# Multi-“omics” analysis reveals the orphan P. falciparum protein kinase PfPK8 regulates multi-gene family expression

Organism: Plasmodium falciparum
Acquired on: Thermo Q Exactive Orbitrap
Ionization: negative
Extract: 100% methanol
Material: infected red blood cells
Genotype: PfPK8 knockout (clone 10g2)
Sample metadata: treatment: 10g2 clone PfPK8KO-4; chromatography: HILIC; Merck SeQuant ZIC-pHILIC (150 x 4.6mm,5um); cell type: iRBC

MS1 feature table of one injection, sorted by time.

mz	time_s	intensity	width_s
314.633	804	9.3e4	14
766.108	804	7.1e4	11
453.335	804	5.6e4	31
844.372	804	4.7e4	10
630.274	804	4.2e5	13
360.153	804	1.3e5	11
683.435	804	8.4e4	12
325.126	804	4.9e4	8
218.078	805	1.6e5	13
613.160	805	1.0e5	18
619.237	805	9.3e4	15
219.175	805	8.5e4	166
309.109	805	7.2e4	15
211.084	807	4.4e5	13
471.105	807	2.0e5	46
242.187	807	7.6e4	58
578.162	807	6.0e4	12
306.113	808	9.1e4	16
115.040	808	8.3e4	85
150.023	808	7.4e4	18
676.123	808	6.6e4	8
558.146	809	7.6e4	14
306.090	809	6.8e4	7
307.034	810	1.7e5	13
798.392	810	1.2e5	13
172.524	810	9.2e4	13
675.122	811	1.5e5	18
218.067	811	1.5e5	12
592.141	811	1.3e5	10
1000.203	811	1.1e5	11
1024.559	811	7.9e4	16
306.038	811	7.3e4	7
1022.184	811	6.7e4	13
818.169	811	5.0e4	16
346.010	812	3.2e5	6
346.091	812	2.8e5	9
112.977	812	2.4e5	5
248.033	812	2.0e5	12
384.012	812	1.8e5	16
346.113	812	1.4e5	7
424.033	812	9.2e4	14
390.020	812	7.4e4	20
134.048	813	3.3e5	14
715.101	813	3.3e5	12
1040.182	813	2.1e5	9
1062.163	813	1.4e5	9
86.514	813	6.9e4	13
366.131	813	6.7e4	16
213.017	813	5.9e4	13
211.001	814	1.3e5	13
731.076	814	9.8e4	11
444.031	814	9.6e4	16
623.155	814	8.8e4	11
1077.239	814	5.3e4	7
230.022	814	4.8e4	14
96.966	814	4.7e4	14
557.144	815	9.4e4	18
595.096	815	6.9e4	9
737.081	815	5.3e4	12
752.159	815	5.0e4	15
402.013	815	4.9e4	12
112.994	816	2.5e5	15
386.036	816	8.0e4	16
257.078	816	7.6e4	12
622.152	817	3.3e5	9
487.252	817	2.8e5	15
369.041	817	1.1e5	16
405.096	818	1.1e5	18
493.109	818	6.7e4	15
112.977	819	2.4e5	9
477.185	819	6.5e4	13
407.124	819	5.0e4	12
241.012	820	5.8e4	12
542.114	821	2.6e5	11
471.146	821	1.1e5	8
564.096	821	7.3e4	8
515.091	821	6.2e4	12
297.071	821	4.7e4	10
228.099	823	4.7e4	12
391.109	824	2.5e5	12
112.999	824	5.4e4	16
217.033	825	2.0e5	9
647.387	825	2.0e5	12
873.556	825	1.1e5	12
245.089	825	9.3e4	15
714.473	825	8.7e4	14
542.222	825	7.5e4	13
502.135	825	6.2e4	12
228.052	826	9.3e4	13
715.471	826	9.1e4	15
105.936	826	8.9e4	30
116.929	826	7.9e4	8
203.067	826	7.8e4	22
364.087	826	6.1e4	9
300.120	826	5.3e4	14
617.356	826	5.3e4	22
122.968	826	4.9e4	11
328.148	826	4.8e4	11
131.046	827	3.2e5	12
195.075	827	9.6e4	12
